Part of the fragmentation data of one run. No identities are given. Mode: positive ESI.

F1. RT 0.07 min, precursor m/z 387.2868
VS above 60% of base peak:
97.0623	271.2000	272.1955
S 25-60%:
109.0635	273.9264	385.3543	110.0559	107.0834
M 5-25%:
143.0746	311.0228	371.0089	369.3226	111.0088	280.2141

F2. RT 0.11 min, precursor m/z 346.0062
VS above 60% of base peak:
302.0124
S 25-60%:
258.0262	112.1005	111.0890
M 5-25%:
261.0117	292.0922	303.0221	99.9809	99.0887	90.9701	257.0353	97.0812	132.9449	98.0796	304.0173	256.0031	114.9818	146.0707	260.0023	290.0214	263.7981	275.2236	115.9410	302.3612	114.8690
W below 5%:
302.9247

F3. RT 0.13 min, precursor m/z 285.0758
VS above 60% of base peak:
101.0566
S 25-60%:
90.8879	169.0020	259.0807
M 5-25%:
258.0345

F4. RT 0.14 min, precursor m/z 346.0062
VS above 60% of base peak:
302.0297	97.0690
S 25-60%:
258.0403	112.1059	111.1029
M 5-25%:
95.0583	291.2349	112.9888	282.9351	132.9404	171.0490	300.1714	99.0971	100.9587	157.0054	300.0089	114.9748	172.0521	289.0167	199.0123	108.9820	190.0134	257.0740	284.0017	305.1199	302.6992	285.8283	302.9465	110.9966

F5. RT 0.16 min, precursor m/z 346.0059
VS above 60% of base peak:
112.0988	302.0181
S 25-60%:
111.0853	99.0937	113.1083
M 5-25%:
258.0225	98.0702	132.9772	261.0422	97.0736	114.9673	259.2674	302.1519	163.9728	229.8112	155.9889

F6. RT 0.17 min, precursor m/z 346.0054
VS above 60% of base peak:
302.0151	112.1015
S 25-60%:
111.0874	97.0714	303.0248	99.0892	258.0350
M 5-25%:
115.9915	259.0324	98.0777	100.9539	161.0972	303.2180	195.8389
W below 5%:
257.9276

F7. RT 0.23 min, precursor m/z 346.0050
VS above 60% of base peak:
302.0234	97.0718	112.0958	258.0239
S 25-60%:
303.0108	113.1036	95.0570	116.9884	327.0827
M 5-25%:
102.9790	305.0257	111.0888	259.0123	304.0026	114.9644	256.9242	148.9770	260.0312	98.0829	146.0303	157.0029	88.1231	268.7871	101.9527

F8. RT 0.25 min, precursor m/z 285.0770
VS above 60% of base peak:
285.0747
M 5-25%:
125.0109	117.0516	143.0727	118.0594	154.0440	91.0503	152.0017
W below 5%:
228.2028

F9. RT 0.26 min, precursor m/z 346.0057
VS above 60% of base peak:
302.0257	112.0985
M 5-25%:
97.0686	303.0341	96.0738	258.9970	111.0849	258.0378	99.0873	116.9906	95.0594	302.6924	115.9716	171.0503	124.1141	132.9350	284.0280	301.8612	99.9394	140.9986	344.0219
W below 5%:
285.2091

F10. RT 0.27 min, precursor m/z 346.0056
VS above 60% of base peak:
302.0113	112.0937
S 25-60%:
303.0201	111.0876
M 5-25%:
133.9856	258.0643	97.0723	145.9893	116.9431	126.9863	100.0948	156.0950	261.0135	99.0883	288.0828	344.0404	189.8479	285.0891	321.8565	302.1236	116.0002
W below 5%:
302.2410	344.1708	114.9887	301.7523	302.8646

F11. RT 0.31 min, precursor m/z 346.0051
VS above 60% of base peak:
302.0201
S 25-60%:
258.0273
M 5-25%:
112.0936	303.0212	111.0906	300.0140	145.9875	318.0823	98.0744	101.9604	285.0893	121.1080	160.0181	197.0751	100.9488	143.9622	97.0729	346.0075	300.8476
W below 5%:
299.1799	312.0312	114.9259

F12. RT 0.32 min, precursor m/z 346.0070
VS above 60% of base peak:
302.0237	112.0985	111.0898
M 5-25%:
261.0096	303.0255	115.9976	99.0849	97.0667	84.9583	269.1757	158.0107	186.0352	259.0431	111.9782	258.0123	300.0454	290.0291	136.0567	100.9543	301.8669	313.3225
W below 5%:
302.3206	110.9096	172.9963

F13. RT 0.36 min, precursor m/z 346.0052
VS above 60% of base peak:
302.0178
S 25-60%:
112.0940	258.0201	303.0185
M 5-25%:
111.0976	97.0810	346.0078	134.0223	256.0237	101.9577	106.0692	143.9623	128.9625	113.9843	342.0262	130.9658	259.0603	118.0278	301.8524

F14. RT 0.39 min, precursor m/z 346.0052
VS above 60% of base peak:
302.0224
S 25-60%:
112.0976	303.0165
M 5-25%:
113.0994	258.0313	99.0779	259.0411	111.0904	99.9443	278.8542	128.0560	267.9078	295.1022	286.2010	301.8180	302.8787
W below 5%:
97.9504	131.0763	175.0108	302.3729	319.1441

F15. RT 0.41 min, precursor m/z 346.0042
VS above 60% of base peak:
302.0201
S 25-60%:
99.0852	111.0908	112.0916
M 5-25%:
303.0253	261.0071	258.0317	131.9662	286.9953	327.0658	98.9773	113.0993	279.0514	327.9448
W below 5%:
192.9635	300.0175

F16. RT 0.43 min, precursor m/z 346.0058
VS above 60% of base peak:
302.0245
S 25-60%:
112.0996	258.0233	97.0747	111.0913
M 5-25%:
99.0990	102.9507	284.2999	303.0262	304.0401	259.0224	257.0769	95.0549	99.9350	150.9880	268.0297	312.2314	216.7740	304.9289	171.9804	144.0790
W below 5%:
167.0354	285.0658

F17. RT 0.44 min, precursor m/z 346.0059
VS above 60% of base peak:
302.0275	112.0968
S 25-60%:
346.0101
M 5-25%:
303.0205	99.0854	97.0677	258.0283	98.9544	145.9806	136.0485	105.9290	123.0124	134.9645	302.9359	98.0814	143.0817	111.0951	309.8745	267.2208	114.9986	95.0517	115.8717	116.9542	302.3401	112.0341	300.8492
W below 5%:
243.0229	307.8488

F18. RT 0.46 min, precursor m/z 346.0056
VS above 60% of base peak:
302.0215	112.0975
M 5-25%:
114.9650	97.0695	111.1007	102.9713	125.9609	142.9982	97.9659	127.9814	303.0246	346.0044	269.8966	259.0169	336.9357	320.8751	95.0578	193.7665	113.0029	169.9822	111.0174
W below 5%:
310.8302

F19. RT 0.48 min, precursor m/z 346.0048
VS above 60% of base peak:
302.0133
S 25-60%:
112.0981	258.0272	111.0899	98.0816	97.0739
M 5-25%:
100.9535	243.0061	277.0883	346.0071	116.9659	189.9795	300.0333	128.9780	259.0438	285.0669	98.9661	303.0013	114.9301	301.7146	304.3744

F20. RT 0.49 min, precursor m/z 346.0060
VS above 60% of base peak:
112.0940	302.0104
S 25-60%:
111.0927
M 5-25%:
303.0130	97.0763	110.0853	95.0513	344.1525	97.9882	158.9644	114.9798	143.0049	113.9541	258.0379	131.9708	97.9496	113.0990	101.9637	158.0522	51.9501
W below 5%:
272.8407	266.0953

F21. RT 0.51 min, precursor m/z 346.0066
VS above 60% of base peak:
302.0182	112.0943
S 25-60%:
111.0866	113.1012	98.0802	97.0710
M 5-25%:
243.0029	131.9733	239.8438	277.0295	303.0205	222.9468	327.3558	258.0426	113.9547	300.0238	329.2162	258.1576
W below 5%:
309.2354	112.0311	283.9232

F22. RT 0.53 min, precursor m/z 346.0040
VS above 60% of base peak:
302.0136	112.0959	258.0278
S 25-60%:
97.0724	113.1094	346.0083
M 5-25%:
259.0324	99.0880	122.9393	111.0975	136.9711	95.0612	304.0155	279.0441	258.1260	132.9734	302.1556	116.9789	261.0119	259.9945	302.3264	300.7353	302.6940	154.0115

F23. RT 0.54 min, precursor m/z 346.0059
VS above 60% of base peak:
302.0181
S 25-60%:
112.0957	113.1145	97.0658
M 5-25%:
111.0943	116.9823	303.0215	258.0256	157.0101	140.9879	146.0110	117.9653	131.9586	137.9656	102.9614	114.9718	110.0769	214.0062	298.8862
W below 5%:
113.0191	257.8748	301.7581	97.8965

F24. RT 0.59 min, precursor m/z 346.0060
VS above 60% of base peak:
112.0930	302.0190
S 25-60%:
258.0349	98.0822	111.9732	303.0208
M 5-25%:
99.0840	211.9447	256.0287	97.0637	111.1000	84.9520	117.9603	132.9799	121.0801	107.9547	116.9853	302.7394	304.0099	300.9299
W below 5%:
111.0090	151.0211

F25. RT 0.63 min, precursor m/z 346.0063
VS above 60% of base peak:
302.0126	112.1003
S 25-60%:
97.0734	111.0851	303.0072	258.0342
M 5-25%:
200.0199	114.9650	115.9834	95.0549	99.9401	304.0349	190.0347	135.0240	97.9701	100.0938	299.9970	145.9865	152.8757

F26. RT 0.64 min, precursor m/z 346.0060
VS above 60% of base peak:
112.0990	302.0309	258.0245
S 25-60%:
111.0804	99.9409	99.0850	303.0251	344.0172	113.1035	97.9838	97.0663	143.9720	115.9794	114.9524	157.9888
M 5-25%:
303.3657	140.1188	318.0824	102.8787	133.9295	332.7928	301.6697

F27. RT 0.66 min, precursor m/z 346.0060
VS above 60% of base peak:
302.0150
S 25-60%:
112.1048	97.0744	258.0414	111.9670	303.0202
M 5-25%:
111.0882	156.9923	300.0356	98.0762	271.2245	244.0171	276.0377	168.0314	151.9921	159.9596	267.7475
W below 5%:
113.1424

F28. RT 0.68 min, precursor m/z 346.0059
VS above 60% of base peak:
112.0985
S 25-60%:
302.0231	111.0871
M 5-25%:
97.0762	346.0061	133.9806	286.2327	168.0618	99.0815	99.9643	111.9809	199.0981	258.0198	98.0757	98.9387	115.9736	129.9788	160.9814	303.0408	306.0695
W below 5%:
257.8980	149.9762	307.0617

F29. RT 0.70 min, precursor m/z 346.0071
VS above 60% of base peak:
302.0157	112.0986
S 25-60%:
97.0725
M 5-25%:
99.0922	258.0301	111.1133	113.0894	96.0643	346.0022	95.0516	303.0068	134.9974	302.9222	145.9928	259.0384	128.9471	305.7685	337.8761	301.8407	335.8699
W below 5%:
325.0688	304.7046	333.0627

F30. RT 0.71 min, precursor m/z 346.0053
VS above 60% of base peak:
112.0990	302.0258
M 5-25%:
189.0252	303.0227	98.0839	258.0320	174.9893	259.0257	100.9538	335.2414	97.0709	111.9634	111.0936	154.0135	99.0840	130.9724	302.7110	196.0757	124.9856	303.8285	113.0099	117.0448
W below 5%:
294.0273

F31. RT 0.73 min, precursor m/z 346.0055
VS above 60% of base peak:
302.0173
S 25-60%:
112.1029	111.1059	97.0712
M 5-25%:
303.0174	98.9869	112.0419	116.9706	258.0317	117.9921	134.0128	161.1868	98.0720	113.1083	113.9564	171.0230	160.9757	99.0860	109.9620	281.1862	132.9442	285.1746	303.2145	161.8749	249.7298
W below 5%:
156.0195	300.6745

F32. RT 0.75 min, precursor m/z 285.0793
VS above 60% of base peak:
285.0804
M 5-25%:
125.0160	141.1160	143.0559
W below 5%:
261.9013	276.2794

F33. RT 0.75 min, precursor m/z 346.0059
VS above 60% of base peak:
302.0143
S 25-60%:
258.0134	112.0969	111.0903
M 5-25%:
97.0708	128.9317	96.9509	157.0023	89.9603	113.9568	132.9814	109.9665	109.0844	114.9662	300.0037	301.8419
W below 5%:
302.2780

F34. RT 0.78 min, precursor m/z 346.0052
VS above 60% of base peak:
112.0976	302.0182
M 5-25%:
113.9725	258.0461	303.0136	111.0901	97.0775	110.0767	131.0160	116.9458	302.2615	98.9629	299.0738	301.6902	318.0793	109.0703	113.1510
W below 5%:
293.8203	309.7947

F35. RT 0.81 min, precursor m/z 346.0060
VS above 60% of base peak:
302.0173
S 25-60%:
112.0986	258.0313	97.0749
M 5-25%:
300.0070	148.9834	157.0078	113.0960	156.0817	307.2115	145.9915	303.0577	111.0929	302.1291	101.9580	98.9713	98.0794	303.8837	259.0364	258.2213

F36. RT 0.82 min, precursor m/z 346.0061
VS above 60% of base peak:
302.0249
S 25-60%:
112.0973
M 5-25%:
258.0320	115.9690	111.0973	304.7100	248.0217	303.0219	95.0226	97.0710	133.0371	113.1005	152.9969	172.0677	99.0855	117.9611	305.0277	259.0128	243.0057	98.9710	149.0245	55.9448	100.0899	155.9630	174.0174	116.9979	303.9152
W below 5%:
285.9684	301.2767	301.8453	302.7794

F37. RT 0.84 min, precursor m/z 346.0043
VS above 60% of base peak:
112.0941	302.0154
S 25-60%:
258.0230	115.9733
M 5-25%:
97.0721	136.0530	156.0860	101.0990	125.9540	111.0881	157.0061	328.1597	284.0258	114.9678	344.0091	140.0179	301.0379	303.0273	113.9823	145.9840	154.0112	117.8803

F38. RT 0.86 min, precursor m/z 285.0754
VS above 60% of base peak:
127.0134	168.0104	125.0177	193.0911

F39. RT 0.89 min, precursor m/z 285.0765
VS above 60% of base peak:
285.0770
M 5-25%:
103.0726	117.0593	179.1222	118.0630

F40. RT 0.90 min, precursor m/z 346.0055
VS above 60% of base peak:
302.0266	112.0957
S 25-60%:
258.0355	97.0711	99.0971	111.0876
M 5-25%:
259.0223	99.9788	116.9818	146.0024	124.9496	136.0542	304.0323	261.0130	139.9921	260.0267	157.0077	134.0247	95.0554	143.0912	300.0594	303.0153	113.9560	105.0556	114.8724	301.0176	305.9452	96.8612	303.1125	107.9408	114.9258	302.7253
W below 5%:
286.2803

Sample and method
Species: Homo sapiens
Acquired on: micrOTOF-Q II
Study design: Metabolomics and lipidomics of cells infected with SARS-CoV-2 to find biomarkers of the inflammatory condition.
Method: HPLC-MS, micrOTOF-Q II
Data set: Study on the metabolomics and lipidomics approach of cells infected by SARS-CoV-2 virus (Brazil)
Keywords: mass spectrometry, metabolomics, lipidomics, SARS-CoV-2
Accession: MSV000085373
